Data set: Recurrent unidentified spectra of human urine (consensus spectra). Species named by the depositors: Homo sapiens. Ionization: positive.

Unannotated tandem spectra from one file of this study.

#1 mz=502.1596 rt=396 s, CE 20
151.039: 1; 277.096: 100; 502.160: 26

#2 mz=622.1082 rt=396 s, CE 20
151.039: 4; 264.018: 12; 282.029: 77; 300.039: 76; 318.050: 1; 324.039: 100; 342.050: 33; 350.019: 3; 352.034: 20; 360.039: 69; 370.045: 7; 378.050: 17; 380.029: 83; 396.061: 14; 397.064: 17; 398.040: 37; 404.029: 12; 422.040: 22; 440.050: 50; 446.076: 19; 458.061: 8; 464.086: 26

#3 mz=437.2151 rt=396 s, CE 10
437.104: 2; 437.160: 1; 437.215: 100

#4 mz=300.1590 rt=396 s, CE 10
299.258: 1; 300.159: 100

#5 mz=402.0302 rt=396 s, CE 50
120.003: 31; 202.982: 10; 216.997: 6; 217.993: 7; 218.977: 9; 229.993: 14; 241.993: 12; 242.977: 23; 243.013: 8; 253.993: 100; 256.009: 10; 256.992: 9; 260.987: 19; 261.023: 7; 268.008: 24; 272.003: 46; 275.003: 10; 281.988: 9; 286.019: 16; 299.998: 10; 345.008: 7; 356.025: 8

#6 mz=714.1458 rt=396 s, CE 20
151.039: 1; 248.053: 2; 300.039: 1; 414.050: 14; 445.092: 3; 463.103: 2; 489.082: 100; 507.092: 26

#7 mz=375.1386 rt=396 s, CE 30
85.028: 1; 108.044: 11; 140.070: 2; 141.018: 1; 150.054: 1; 182.080: 100; 183.084: 2

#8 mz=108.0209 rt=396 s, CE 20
50.015: 1; 51.023: 1; 52.031: 10; 53.039: 1; 80.026: 3; 80.050: 1; 98.036: 27; 108.021: 100

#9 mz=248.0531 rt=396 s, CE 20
81.034: 12; 126.022: 4; 173.997: 6; 177.993: 7; 192.008: 8; 196.003: 2; 197.972: 2; 202.086: 7; 204.008: 9; 204.019: 2; 205.016: 5; 218.024: 6; 222.019: 20; 224.023: 2; 224.927: 4; 224.969: 6; 224.984: 3; 225.007: 6; 230.081: 2; 230.118: 2; 230.139: 22; 248.053: 100

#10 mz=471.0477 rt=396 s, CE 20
151.039: 6; 213.123: 5; 292.973: 5; 295.069: 8; 297.979: 4; 310.963: 8; 315.990: 38; 316.974: 23; 328.974: 12; 338.959: 1; 340.974: 2; 342.989: 10; 352.974: 5; 358.985: 12; 370.985: 14; 388.995: 22; 447.932: 7; 448.032: 100; 448.929: 1

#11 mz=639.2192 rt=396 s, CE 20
295.097: 6; 313.107: 1; 339.087: 100; 357.097: 35; 639.219: 31

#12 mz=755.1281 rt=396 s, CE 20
396.061: 100; 397.064: 6; 398.023: 6; 398.066: 6; 414.072: 6; 416.033: 1; 417.043: 3; 459.054: 1; 575.065: 2; 593.075: 6

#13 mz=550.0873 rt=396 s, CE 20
151.039: 4; 172.133: 4; 264.020: 8; 282.029: 34; 300.039: 100; 318.050: 5; 324.039: 68; 342.050: 55; 352.034: 12; 360.039: 54; 370.045: 12; 374.056: 13; 378.050: 23; 380.029: 49; 392.066: 9; 398.040: 47; 404.030: 4; 422.040: 27; 440.050: 34; 458.061: 10; 490.086: 7; 550.087: 5

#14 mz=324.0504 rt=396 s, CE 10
116.071: 1; 151.039: 3; 264.018: 5; 277.995: 2; 278.099: 5; 280.025: 5; 280.060: 3; 282.028: 30; 283.032: 1; 296.046: 1; 298.071: 4; 300.039: 27; 301.001: 1; 301.022: 1; 303.039: 2; 312.025: 1; 318.048: 1; 324.050: 100

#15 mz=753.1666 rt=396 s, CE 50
143.001: 3; 161.012: 3; 176.002: 8; 190.018: 11; 194.013: 17; 194.997: 14; 201.007: 6; 208.028: 42; 213.007: 15; 215.997: 12; 219.018: 25; 226.039: 22; 234.008: 64; 237.007: 5; 237.028: 9; 252.018: 100; 263.023: 4; 270.029: 29; 276.039: 13; 294.050: 8; 321.028: 10; 339.039: 24

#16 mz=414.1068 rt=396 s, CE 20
114.066: 3; 151.039: 11; 189.044: 16; 207.054: 19; 238.107: 2; 251.980: 3; 256.012: 1; 264.076: 3; 269.991: 15; 270.989: 2; 282.029: 3; 282.120: 9; 300.039: 2; 341.034: 3; 355.036: 1; 359.044: 3; 370.063: 12; 370.117: 1; 388.071: 14; 396.097: 1; 406.081: 18; 414.107: 100

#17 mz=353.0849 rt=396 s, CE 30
93.037: 3; 114.066: 3; 151.039: 4; 159.042: 100; 159.092: 3; 176.071: 11; 177.074: 18; 177.102: 13; 178.226: 6; 199.021: 14; 206.013: 1; 224.024: 5; 248.035: 1; 335.074: 35

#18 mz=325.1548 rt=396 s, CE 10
151.039: 1; 325.155: 100

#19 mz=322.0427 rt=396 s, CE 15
84.960: 5; 114.065: 4; 129.054: 100; 271.032: 3; 281.017: 14; 289.043: 5; 299.027: 60; 305.084: 19; 317.038: 29

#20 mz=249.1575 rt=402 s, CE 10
226.018: 1; 226.039: 2; 231.102: 1; 249.158: 100

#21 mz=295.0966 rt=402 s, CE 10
86.096: 1; 130.050: 1; 233.023: 1; 253.977: 1; 254.011: 1; 271.989: 2; 272.881: 1; 295.096: 100

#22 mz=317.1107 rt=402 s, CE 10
88.038: 1; 130.049: 8; 135.054: 1; 140.070: 2; 141.054: 2; 142.049: 2; 159.064: 1; 161.044: 1; 170.042: 1; 181.060: 2; 188.067: 2; 237.018: 1; 252.990: 3; 254.990: 1; 255.028: 1; 256.986: 1; 275.983: 1; 276.006: 5; 281.066: 1; 293.898: 2; 293.994: 1; 317.111: 100

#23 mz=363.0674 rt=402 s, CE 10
143.070: 3; 143.814: 2; 148.145: 1; 164.127: 3; 185.080: 2; 187.096: 7; 192.147: 2; 212.002: 2; 250.964: 2; 254.796: 2; 265.037: 3; 301.068: 2; 307.047: 3; 321.006: 3; 335.044: 12; 338.401: 2; 345.056: 73; 363.066: 100

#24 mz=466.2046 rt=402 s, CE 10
136.046: 1; 237.147: 1; 273.107: 1; 363.165: 5; 381.176: 15; 382.179: 2; 425.010: 1; 425.040: 1; 466.203: 100

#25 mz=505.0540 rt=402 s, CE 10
82.952: 4; 104.891: 4; 112.116: 2; 137.008: 4; 163.994: 4; 191.158: 5; 305.010: 5; 336.024: 4; 348.864: 4; 383.063: 4; 417.075: 48; 430.022: 15; 442.195: 4; 461.062: 19; 505.053: 100

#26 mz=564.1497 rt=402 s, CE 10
62.056: 3; 80.892: 2; 86.042: 2; 99.016: 2; 123.042: 3; 124.079: 3; 173.861: 3; 177.002: 3; 283.240: 3; 339.086: 100; 357.096: 26; 364.732: 3; 380.415: 3; 484.911: 3; 515.139: 3; 556.761: 3; 564.149: 61

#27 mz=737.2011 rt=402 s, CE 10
66.045: 1; 88.881: 1; 128.899: 2; 158.065: 1; 260.888: 2; 318.127: 2; 380.040: 3; 380.095: 100; 409.772: 1; 535.592: 1; 575.133: 1; 672.711: 1

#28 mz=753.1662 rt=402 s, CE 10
72.090: 4; 105.090: 6; 161.995: 5; 217.111: 6; 219.753: 5; 316.862: 6; 344.737: 6; 380.094: 11; 396.060: 100; 397.327: 6; 414.070: 11; 429.966: 6; 450.924: 6; 495.052: 6; 508.292: 6; 519.794: 3; 586.662: 6; 591.112: 20; 605.474: 6; 663.163: 5; 729.428: 5; 753.167: 36

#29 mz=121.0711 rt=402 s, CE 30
61.040: 100

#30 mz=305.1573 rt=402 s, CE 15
86.096: 1; 129.055: 6; 140.165: 1; 162.022: 1; 178.227: 3; 202.144: 3; 243.213: 1; 256.049: 3; 259.242: 2; 261.022: 2; 262.019: 4; 264.001: 2; 264.018: 4; 279.033: 1; 280.030: 4; 282.012: 4; 282.028: 31; 287.056: 1; 287.076: 1; 287.127: 2; 300.039: 23; 305.157: 100

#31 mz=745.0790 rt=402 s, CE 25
70.952: 3; 124.844: 3; 132.045: 3; 142.870: 3; 151.040: 6; 176.971: 3; 184.893: 2; 184.966: 3; 242.980: 5; 257.982: 3; 284.991: 4; 320.993: 15; 337.348: 3; 339.001: 15; 382.993: 4; 401.002: 100; 405.161: 2; 409.315: 3; 419.013: 5; 606.449: 3; 609.402: 2; 701.354: 3

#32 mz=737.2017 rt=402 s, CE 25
81.879: 4; 134.126: 3; 138.055: 6; 168.065: 4; 172.793: 2; 178.225: 13; 197.834: 4; 218.042: 9; 245.146: 4; 303.346: 4; 345.820: 3; 380.040: 15; 380.096: 100; 406.085: 3; 407.075: 5; 430.361: 4; 436.701: 4; 449.988: 3; 569.132: 3; 634.105: 4; 650.124: 4

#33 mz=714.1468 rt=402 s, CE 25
151.039: 13; 194.222: 5; 206.953: 4; 230.248: 5; 248.053: 6; 256.050: 10; 270.037: 5; 282.029: 24; 300.040: 28; 313.071: 8; 343.234: 5; 357.060: 10; 370.059: 4; 388.072: 9; 393.905: 5; 406.082: 20; 414.051: 62; 445.095: 5; 469.849: 4; 489.083: 100; 502.571: 5; 507.092: 24

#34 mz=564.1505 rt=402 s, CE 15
83.041: 2; 107.036: 2; 128.946: 2; 224.016: 3; 235.031: 2; 269.260: 2; 285.214: 3; 295.099: 3; 296.230: 3; 339.086: 100; 343.980: 3; 357.097: 26; 359.055: 3; 360.956: 3; 382.658: 3; 395.476: 3; 509.442: 3; 526.771: 3; 564.150: 11

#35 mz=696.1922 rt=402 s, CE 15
60.015: 1; 110.895: 1; 126.002: 2; 145.101: 2; 277.063: 2; 279.085: 2; 295.095: 2; 299.104: 2; 324.721: 1; 339.086: 100; 357.097: 19; 396.061: 6; 452.539: 2; 501.138: 8; 510.362: 2; 534.141: 9; 561.782: 2; 586.185: 1; 627.977: 2; 696.191: 16

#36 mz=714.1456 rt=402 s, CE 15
185.008: 4; 194.059: 3; 215.905: 3; 248.052: 9; 270.034: 4; 349.145: 4; 357.059: 9; 385.779: 3; 470.514: 3; 474.424: 2; 486.939: 4; 489.081: 100; 507.092: 25; 565.540: 2; 576.106: 3; 663.104: 4; 702.849: 4

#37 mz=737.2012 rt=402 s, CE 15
62.077: 2; 148.016: 3; 159.098: 2; 195.191: 3; 199.163: 2; 231.023: 3; 248.309: 2; 266.741: 2; 292.176: 3; 302.926: 2; 311.343: 3; 320.686: 2; 376.757: 2; 380.040: 10; 380.095: 100; 414.223: 3; 582.402: 2; 679.894: 3

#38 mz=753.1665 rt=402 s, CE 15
72.047: 2; 92.860: 2; 118.143: 2; 202.786: 2; 291.123: 2; 339.086: 3; 349.791: 2; 380.095: 4; 396.060: 100; 414.012: 2; 414.070: 3; 438.070: 5; 487.051: 2; 518.888: 2; 572.171: 2; 586.126: 2; 591.113: 8; 612.656: 2; 694.485: 2; 717.853: 2; 726.524: 2; 753.164: 3

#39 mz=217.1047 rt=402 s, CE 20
217.105: 100

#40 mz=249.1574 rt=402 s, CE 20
176.966: 1; 178.228: 1; 179.000: 1; 193.122: 3; 205.016: 2; 221.039: 1; 226.017: 2; 226.039: 1; 231.013: 1; 231.101: 1; 231.113: 3; 249.158: 100

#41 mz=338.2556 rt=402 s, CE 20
100.112: 100; 114.066: 4; 130.065: 3; 153.999: 2; 162.055: 11; 190.032: 6; 199.097: 4; 218.048: 6; 219.113: 4; 235.108: 3; 239.149: 4; 284.009: 7; 291.965: 2; 294.012: 9; 295.097: 38; 297.004: 2; 303.305: 4; 313.107: 11; 315.014: 7; 316.016: 5; 321.316: 5; 338.259: 3

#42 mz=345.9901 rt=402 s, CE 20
123.904: 4; 159.991: 42; 175.968: 100; 193.979: 37; 207.102: 5; 216.097: 4; 216.947: 6; 219.958: 22; 225.113: 6; 234.958: 14; 237.968: 18; 240.017: 5; 242.033: 8; 268.012: 14; 274.005: 6; 282.029: 12; 287.176: 4; 300.040: 15; 301.999: 39; 320.981: 4; 326.103: 7; 327.978: 8

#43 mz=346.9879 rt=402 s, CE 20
151.039: 3; 159.990: 4; 160.988: 5; 167.044: 3; 175.968: 5; 176.965: 100; 193.978: 3; 194.976: 33; 235.955: 7; 241.015: 11; 259.025: 4; 261.173: 2; 269.010: 15; 275.002: 12; 285.063: 3; 287.021: 4; 287.061: 3; 302.998: 12; 311.072: 3; 316.288: 2; 324.077: 3; 328.976: 3

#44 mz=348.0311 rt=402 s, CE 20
114.066: 2; 151.039: 9; 151.075: 2; 164.071: 43; 172.037: 8; 247.103: 3; 262.019: 33; 264.021: 4; 279.046: 100; 280.030: 76; 284.034: 2; 286.018: 3; 290.025: 9; 291.008: 4; 303.989: 5; 304.043: 12; 305.025: 30; 306.009: 6; 320.036: 6; 322.052: 56; 330.019: 5; 348.030: 34

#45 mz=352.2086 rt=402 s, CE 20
73.047: 4; 75.026: 7; 77.042: 3; 91.057: 5; 93.037: 14; 97.101: 3; 105.073: 4; 111.117: 3; 114.066: 100; 133.105: 3; 151.039: 3; 176.070: 3; 199.986: 3; 207.038: 22; 256.011: 5; 277.096: 16; 288.970: 3; 301.043: 3; 306.979: 3; 309.073: 9; 311.069: 4; 329.324: 33

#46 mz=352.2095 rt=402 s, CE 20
53.030: 3; 63.081: 2; 75.026: 6; 77.972: 4; 93.037: 8; 114.067: 100; 133.104: 4; 175.152: 4; 187.108: 8; 222.973: 5; 239.947: 4; 242.181: 5; 329.325: 23

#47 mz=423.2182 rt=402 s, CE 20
198.059: 2; 225.113: 9; 227.205: 2; 229.852: 2; 247.037: 3; 247.059: 3; 247.109: 2; 247.175: 3; 265.039: 5; 265.198: 2; 277.096: 4; 283.050: 6; 306.997: 11; 307.050: 6; 309.866: 2; 314.045: 2; 316.130: 2; 335.045: 6; 363.040: 5; 364.105: 9; 379.118: 4; 423.217: 100

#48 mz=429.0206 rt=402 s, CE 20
187.003: 5; 208.953: 4; 214.998: 5; 233.008: 12; 246.969: 4; 252.979: 13; 252.991: 100; 253.069: 5; 253.101: 9; 270.989: 6; 271.003: 5; 275.019: 11; 276.980: 4; 288.980: 5; 295.002: 43; 315.150: 4; 332.970: 6; 350.980: 14; 359.028: 14; 368.990: 14; 406.094: 5; 411.013: 6

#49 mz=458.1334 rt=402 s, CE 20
84.999: 1; 106.983: 1; 107.079: 1; 136.885: 1; 151.039: 4; 201.209: 1; 233.070: 36; 251.080: 9; 256.012: 2; 281.990: 1; 282.137: 1; 284.987: 1; 300.001: 1; 337.002: 1; 352.069: 5; 383.157: 1; 389.033: 2; 396.096: 2; 397.958: 1; 417.015: 2; 433.652: 1; 458.134: 100

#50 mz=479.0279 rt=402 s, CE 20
178.226: 5; 179.070: 4; 221.023: 12; 239.034: 98; 241.049: 12; 257.044: 6; 262.051: 4; 293.033: 11; 295.049: 11; 296.995: 5; 302.997: 5; 303.084: 5; 311.044: 8; 321.007: 100; 337.023: 11; 339.017: 11; 355.034: 8; 358.011: 10; 376.022: 15; 418.996: 31; 437.006: 54; 461.106: 5

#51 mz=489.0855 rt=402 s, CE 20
72.972: 6; 94.934: 6; 147.175: 6; 190.042: 6; 191.927: 6; 282.028: 26; 295.096: 6; 300.039: 28; 313.134: 10; 317.882: 6; 339.086: 100; 357.097: 31; 382.995: 6; 388.071: 10; 406.081: 16; 414.049: 72; 418.997: 9; 432.063: 7; 445.092: 12; 466.828: 6; 468.039: 7; 489.083: 76

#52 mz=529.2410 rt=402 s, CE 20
91.898: 5; 104.946: 3; 182.076: 5; 223.057: 5; 235.046: 5; 256.884: 5; 284.818: 5; 303.351: 5; 344.121: 5; 437.994: 5; 446.082: 5; 447.492: 5; 470.034: 4; 507.959: 5; 529.242: 100

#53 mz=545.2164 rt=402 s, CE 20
119.900: 2; 164.041: 2; 172.134: 100; 178.227: 9; 242.221: 2; 306.281: 3; 307.305: 2; 310.833: 1; 321.073: 1; 334.407: 3; 337.341: 2; 392.306: 2; 427.506: 2; 433.255: 2; 453.005: 1; 458.767: 2; 516.492: 2

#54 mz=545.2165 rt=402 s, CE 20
93.871: 1; 125.072: 1; 130.042: 1; 154.123: 2; 165.882: 1; 172.133: 100; 198.059: 3; 246.195: 1; 358.772: 1; 369.106: 2; 373.900: 1; 389.051: 1

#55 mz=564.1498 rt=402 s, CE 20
87.090: 1; 130.126: 1; 207.016: 2; 226.040: 2; 284.879: 2; 290.326: 1; 295.097: 11; 317.173: 2; 339.086: 100; 356.041: 2; 357.097: 28; 357.122: 2; 369.016: 1; 388.111: 2; 396.060: 6; 402.069: 4; 460.096: 2; 486.803: 1; 494.029: 2

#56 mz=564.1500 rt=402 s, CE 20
70.044: 1; 151.039: 2; 202.885: 1; 206.169: 1; 292.246: 1; 295.096: 6; 313.107: 1; 320.329: 1; 339.086: 100; 345.052: 1; 346.329: 1; 349.330: 1; 357.097: 24; 401.123: 1; 414.032: 1; 451.531: 1; 506.272: 2; 528.393: 1; 552.041: 1

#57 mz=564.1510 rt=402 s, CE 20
55.931: 1; 62.079: 1; 131.036: 1; 143.118: 2; 168.092: 1; 222.164: 1; 236.059: 1; 295.096: 8; 339.087: 100; 346.201: 2; 357.097: 19; 367.814: 2; 388.109: 3; 405.117: 2

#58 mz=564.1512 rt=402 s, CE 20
71.060: 2; 174.146: 2; 178.225: 5; 207.016: 2; 277.096: 4; 278.099: 3; 295.097: 7; 313.107: 2; 339.087: 100; 343.839: 1; 357.097: 26; 396.061: 5; 402.027: 2; 402.070: 3; 414.033: 5; 450.743: 1; 457.073: 1; 506.023: 1; 526.265: 1

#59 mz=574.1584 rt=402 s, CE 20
138.055: 4; 141.003: 2; 154.123: 4; 159.955: 1; 172.133: 100; 180.877: 2; 186.077: 3; 204.087: 7; 207.074: 2; 209.152: 2; 252.726: 1; 289.873: 2; 292.031: 2; 323.074: 28; 478.976: 2; 502.289: 2; 517.906: 2; 560.760: 2; 565.727: 2

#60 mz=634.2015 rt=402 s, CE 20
103.095: 3; 141.086: 2; 144.169: 2; 161.969: 4; 172.008: 4; 236.814: 3; 253.097: 2; 277.096: 100; 285.744: 4; 307.351: 3; 380.095: 21; 396.060: 70; 436.762: 4; 444.928: 3; 472.151: 7; 634.201: 35
